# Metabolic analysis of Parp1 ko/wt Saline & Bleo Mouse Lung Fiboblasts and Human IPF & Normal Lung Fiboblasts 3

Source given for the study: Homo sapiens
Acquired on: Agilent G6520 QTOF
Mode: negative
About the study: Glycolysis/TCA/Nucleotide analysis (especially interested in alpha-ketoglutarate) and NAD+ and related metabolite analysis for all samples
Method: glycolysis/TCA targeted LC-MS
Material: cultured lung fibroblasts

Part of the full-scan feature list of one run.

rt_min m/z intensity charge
26.89 1162.269 9.8e2 -
26.89 1063.028 9.0e2 -
26.89 197.806 8.0e2 -
26.90 1005.967 9.8e2 -
26.90 288.908 7.9e2 -
26.92 998.014 1.3e3 -
26.92 343.069 1.2e3 -
26.94 176.983 7.0e2 -
26.94 171.138 6.2e2 -
26.95 967.996 1.2e3 -
26.95 1120.977 7.2e2 -
26.95 433.297 6.9e2 -
26.97 261.057 1.5e3 -
26.97 489.283 7.0e2 -
26.99 343.073 1.3e3 -
26.99 263.052 7.5e2 -
26.99 248.045 5.8e2 -
27.00 176.047 9.2e2 -
27.00 116.966 7.2e2 -
27.00 503.271 6.4e2 -
27.02 117.000 6.3e2 -
27.04 1105.550 1.3e3 -
27.05 233.922 7.2e2 -
27.05 515.280 6.0e2 -
27.07 982.275 8.2e2 -
27.07 176.981 7.5e2 -
27.09 186.973 9.1e2 -
27.09 152.937 6.1e2 -
27.12 978.977 7.2e2 -
27.12 171.136 7.2e2 -
27.12 297.242 6.4e2 -
27.12 255.820 6.0e2 -
27.14 433.295 8.7e2 -
27.15 208.070 1.1e3 -
27.17 487.283 1.5e3 -
27.17 1106.003 1.1e3 -
27.17 827.983 1.0e3 -
27.17 199.168 9.6e2 -
27.17 195.810 9.5e2 -
27.17 444.233 6.9e2 -
27.17 856.979 6.0e2 -
27.20 489.281 1.0e3 -
27.22 1005.955 7.4e2 -
27.24 253.214 1.0e3 -
27.24 279.230 8.8e2 -
27.24 488.279 6.2e2 -
27.27 351.218 1.1e3 -
27.27 470.256 7.0e2 -
27.27 515.288 6.5e2 -
27.27 661.369 6.1e2 -
27.27 255.374 5.9e2 -
27.27 176.984 5.9e2 -
27.29 325.183 1.3e3 -
27.29 177.039 6.6e2 -
27.30 983.998 1.1e3 -
27.30 503.272 6.1e2 -
27.30 1046.003 5.9e2 -
27.32 119.136 1.1e3 -
27.32 1008.002 8.1e2 -
27.32 1005.974 8.0e2 -
27.32 249.158 7.0e2 -
27.32 255.377 6.8e2 -
27.32 437.267 6.1e2 -
27.35 1177.237 7.4e2 -
27.35 236.175 7.4e2 -
27.35 663.340 5.8e2 -
27.37 1010.021 7.3e2 -
27.39 257.817 8.0e2 -
27.39 501.263 6.0e2 -
27.39 463.279 5.8e2 -
27.44 174.954 1.4e3 -
27.44 959.517 7.6e2 -
27.44 635.362 6.2e2 -
27.45 152.936 6.7e2 -
27.47 263.054 9.7e2 -
27.47 171.137 9.4e2 -
27.47 292.889 6.0e2 -
27.49 984.005 1.1e3 -
27.49 265.149 8.0e2 -
27.49 423.090 6.6e2 -
27.49 257.234 6.0e2 -
27.50 284.266 1.0e3 -
27.50 121.033 7.9e2 -
27.50 219.844 6.6e2 -
27.52 209.932 9.4e2 -
27.57 351.222 8.3e2 -
27.59 248.043 9.8e2 -
27.59 312.906 9.4e2 -
27.59 255.820 7.8e2 -
27.59 663.350 5.8e2 -
27.60 236.179 8.5e2 -
27.60 271.154 7.9e2 -
27.60 233.922 7.3e2 -
27.60 305.021 6.3e2 -
27.62 330.918 1.0e3 -
27.62 1007.995 6.8e2 -
27.62 909.054 6.2e2 -
27.65 174.957 1.2e3 -
27.67 263.051 9.7e2 -
27.67 257.821 6.5e2 -
27.69 325.019 8.5e2 -
27.69 279.230 7.8e2 -
27.69 274.050 6.2e2 -
27.70 130.087 7.2e2 -
27.70 116.071 6.4e2 -
27.72 299.004 7.2e2 -
27.72 177.038 6.8e2 -
27.74 195.029 6.8e2 -
27.74 192.068 6.7e2 -
27.75 780.027 1.3e3 -
27.75 248.045 1.1e3 -
27.75 171.136 9.4e2 -
27.75 255.822 6.7e2 -
27.75 345.088 6.7e2 -
27.75 176.985 6.4e2 -
27.77 959.992 1.7e3 -
27.77 174.987 8.9e2 -
27.77 305.017 8.6e2 -
27.77 1046.010 6.0e2 -
27.79 330.914 9.1e2 -
27.79 958.510 7.8e2 -
27.80 312.910 8.2e2 -
27.80 423.093 6.1e2 -
27.80 292.889 6.0e2 -
27.82 121.031 1.1e3 -
27.82 265.144 8.3e2 -
27.82 271.157 8.3e2 -
27.82 257.818 6.5e2 -
27.84 136.889 7.4e2 -
27.84 112.985 6.4e2 -
27.85 195.033 6.1e2 -
27.85 1008.008 6.0e2 -
27.87 249.158 6.4e2 -
27.90 263.053 8.6e2 -
27.90 487.287 7.1e2 -
27.90 223.020 6.3e2 -
27.92 174.958 1.2e3 -
27.92 265.148 1.0e3 -
27.92 177.043 5.9e2 -
27.92 470.257 5.9e2 -
27.94 274.052 8.1e2 -
27.97 129.090 7.2e2 -
27.97 130.086 6.6e2 -
27.97 271.083 5.8e2 -
27.99 330.919 1.1e3 -
27.99 312.172 7.3e2 -
28.00 292.890 6.9e2 -
28.00 336.898 6.8e2 -
28.02 487.284 7.5e2 -
28.02 1063.013 5.9e2 -
28.04 233.923 9.6e2 -
28.04 423.089 7.5e2 -
28.05 984.005 1.4e3 -
28.05 143.106 1.0e3 -
28.05 1007.995 6.8e2 -
28.09 171.101 7.8e2 -
28.10 339.028 7.6e2 -
28.10 345.085 6.9e2 -
28.12 325.021 9.1e2 -
28.12 305.018 6.6e2 -
28.12 766.530 6.3e2 -
28.12 693.968 5.8e2 -
28.14 364.890 6.4e2 -
28.14 305.025 6.0e2 -
28.15 807.994 9.9e2 -
28.17 706.993 1.5e3 -
28.17 274.052 1.1e3 -
28.20 312.907 8.6e2 -
28.22 325.182 9.8e2 -
28.22 345.091 7.1e2 -
28.24 271.157 8.8e2 -
28.24 176.988 6.6e2 -
28.25 257.820 5.9e2 -
28.27 174.058 7.2e2 -
28.27 250.977 6.5e2 -
28.29 174.958 1.0e3 -
28.29 299.002 7.8e2 -
28.30 130.085 7.5e2 -
28.30 978.976 6.4e2 -
28.32 209.934 9.7e2 -
28.34 263.051 8.0e2 -
28.34 269.247 7.3e2 -
28.35 248.042 1.2e3 -
28.35 470.251 6.4e2 -
28.37 281.251 1.2e3 -
28.37 233.921 8.7e2 -
28.39 288.908 1.4e3 -
28.39 208.071 1.3e3 -
28.39 325.019 1.0e3 -
28.39 330.918 8.9e2 -
28.40 258.920 1.7e3 -
28.40 417.073 8.1e2 -
28.44 132.936 5.8e2 -
28.47 279.231 7.0e2 -
28.49 174.954 1.3e3 -
28.49 234.923 9.3e2 -
28.49 199.166 8.1e2 -
28.49 209.068 6.1e2 -
28.49 136.892 6.0e2 -
28.50 129.091 9.4e2 -
28.52 339.031 7.9e2 -
28.52 725.500 5.8e2 -
28.55 176.044 1.5e3 -
28.55 248.044 1.2e3 -
28.55 271.154 7.8e2 -
28.57 257.238 6.1e2 -
28.57 1080.010 5.9e2 -
28.59 423.093 5.9e2 -
28.60 1005.970 1.1e3 1
28.64 487.288 7.2e2 -
28.64 711.473 6.6e2 -
28.64 332.911 5.8e2 -
28.65 271.158 7.7e2 -
28.67 176.985 9.0e2 -
28.67 195.030 6.9e2 -
28.67 435.084 5.9e2 -
28.69 345.089 8.0e2 -
28.70 116.969 9.0e2 -
28.70 725.511 7.4e2 -
28.70 152.931 7.0e2 -
28.72 691.974 1.3e3 -
28.72 192.066 6.8e2 -
28.72 262.060 6.7e2 -
28.72 209.068 6.3e2 -
28.74 339.026 8.5e2 -
28.74 723.478 6.3e2 -
28.75 724.487 9.0e2 2
28.77 281.247 1.7e3 1
28.77 253.216 1.1e3 -
28.79 171.137 1.5e3 -
28.79 248.042 1.3e3 -
28.79 151.051 6.3e2 -
28.80 263.056 8.7e2 -
28.80 603.957 6.1e2 -
28.80 271.083 5.9e2 -
28.82 339.032 7.2e2 -
28.85 233.923 7.9e2 -
28.85 209.070 5.9e2 -
28.87 174.988 7.4e2 -
28.89 194.905 1.2e3 -
28.89 332.912 6.3e2 -
28.90 345.086 8.5e2 -
28.90 312.905 7.3e2 -
28.90 255.819 6.8e2 -
28.90 292.889 6.0e2 -
28.92 305.022 6.1e2 -
28.92 417.071 5.9e2 -
28.94 209.931 8.3e2 -
28.94 330.914 7.7e2 -
28.95 193.054 1.4e3 -
28.97 274.050 1.1e3 -
28.97 155.000 6.8e2 -
28.97 316.060 5.9e2 -
28.99 171.101 9.2e2 -
29.02 288.909 1.2e3 -
29.02 263.053 1.1e3 -
29.04 171.134 1.4e3 -
29.04 209.933 8.0e2 -
29.04 417.077 5.9e2 -
29.05 176.988 8.9e2 -
29.05 269.247 7.2e2 -
29.05 711.476 7.1e2 1
29.05 209.066 6.7e2 -
29.09 339.030 7.5e2 -
29.10 269.242 6.3e2 -
29.15 171.138 1.2e3 -
29.15 693.966 7.8e2 -
29.15 723.483 7.1e2 -
29.22 263.051 9.7e2 -
29.24 423.088 7.7e2 -
29.24 233.925 7.2e2 -
29.24 709.941 6.9e2 -
29.24 177.039 6.7e2 -
29.25 780.027 1.3e3 -
29.25 603.954 8.9e2 -
29.25 724.983 8.5e2 -
29.27 227.201 1.5e3 -
29.27 978.976 8.9e2 -
29.27 330.917 8.1e2 -
29.29 174.986 7.7e2 -
29.29 1046.005 7.5e2 -
29.29 435.083 6.9e2 -
29.30 1034.988 8.8e2 -
29.30 736.982 7.2e2 -
29.32 1005.971 1.3e3 -
29.32 581.957 1.2e3 -
29.32 305.020 7.3e2 -
29.32 279.231 7.1e2 -
29.32 116.072 6.0e2 -
29.34 136.891 6.7e2 -
29.35 325.180 8.4e2 -
29.37 130.086 7.7e2 -
29.37 211.063 6.8e2 -
29.39 177.038 9.2e2 -
29.39 271.155 8.2e2 -
29.39 299.001 6.8e2 -
29.39 723.976 6.4e2 -
29.39 941.002 6.2e2 -
29.40 194.905 1.1e3 -
29.44 728.995 1.1e3 -
29.44 417.071 7.0e2 -
29.45 339.031 7.7e2 -
29.47 312.909 7.3e2 -
29.49 709.946 6.5e2 -
29.50 780.020 8.4e2 -
29.52 194.908 1.0e3 -
29.52 223.021 6.2e2 -
29.54 227.202 1.6e3 -
29.54 691.974 1.5e3 -
29.54 345.085 7.9e2 -
29.54 174.990 7.9e2 -
29.54 897.016 6.8e2 -
29.54 152.936 6.1e2 -
29.57 199.170 6.1e2 -
29.59 265.147 9.3e2 -
29.59 725.503 8.8e2 -
29.59 693.964 7.3e2 -
29.60 435.085 6.7e2 -
29.62 330.918 8.9e2 -
29.64 121.035 1.1e3 -
29.64 249.974 5.8e2 -
29.65 269.248 6.5e2 -
29.65 712.480 6.0e2 2
29.67 279.230 6.0e2 -
29.69 250.980 6.4e2 -
29.72 136.935 1.0e3 -
29.72 312.907 7.7e2 -
29.72 209.067 7.2e2 -
29.74 115.075 1.5e3 -
29.74 234.922 6.3e2 -
29.75 271.156 6.8e2 -
29.75 715.974 6.0e2 -
29.75 299.001 5.9e2 -
29.77 723.483 8.2e2 -
29.79 199.169 7.5e2 -
29.79 724.989 7.3e2 -
29.80 171.102 9.6e2 -
29.80 693.973 7.1e2 -
29.80 345.091 6.7e2 -
29.80 257.237 6.1e2 -
29.80 286.101 6.0e2 -
29.80 211.063 5.9e2 -
29.82 263.054 1.1e3 -
29.82 723.480 7.1e2 -
29.85 262.060 7.0e2 -
29.87 271.084 7.1e2 -
29.87 357.928 6.1e2 -
29.87 347.008 6.0e2 -
29.89 174.989 8.1e2 -
29.90 253.217 1.3e3 -
29.90 725.501 7.9e2 1
29.90 711.475 7.5e2 -
29.92 288.908 1.0e3 -
29.94 755.983 1.2e3 -
29.94 1008.005 9.4e2 -
29.94 757.976 6.8e2 -
29.95 177.042 9.1e2 -
29.97 978.976 8.0e2 -
29.97 724.983 7.0e2 -
29.99 269.247 8.3e2 -
29.99 299.004 7.4e2 -
30.00 279.232 9.4e2 -
30.00 435.080 7.8e2 -
30.00 176.985 7.4e2 -
30.02 174.955 8.6e2 -
30.02 999.016 6.7e2 -
30.02 250.039 6.3e2 -
30.02 316.062 6.2e2 -
30.07 194.909 1.0e3 -
30.07 121.033 9.0e2 -
30.09 171.138 1.3e3 -
30.09 806.231 8.2e2 -
30.10 724.492 1.2e3 -
30.10 723.476 7.9e2 2
30.10 299.000 6.2e2 -
30.10 233.925 6.2e2 -
30.12 263.050 1.2e3 -
30.12 325.183 6.5e2 -
30.12 249.973 5.9e2 -
30.14 194.905 1.2e3 -
30.14 121.030 1.0e3 -
30.17 968.997 6.4e2 -
30.20 738.498 5.8e2 -
30.25 724.986 8.2e2 -
30.25 199.171 7.9e2 -
30.25 345.086 7.6e2 -
30.25 417.071 7.6e2 -
30.27 723.476 7.9e2 -
30.27 994.030 5.8e2 -
30.30 339.029 9.1e2 -
30.30 174.955 8.6e2 -
30.30 209.935 5.8e2 -
30.32 724.482 1.2e3 -
30.32 223.022 5.8e2 -
30.34 725.989 7.8e2 -
30.34 265.150 7.0e2 -
30.35 171.100 7.2e2 -
30.39 725.509 6.1e2 -
30.40 1007.988 8.9e2 -
30.40 339.035 7.5e2 -
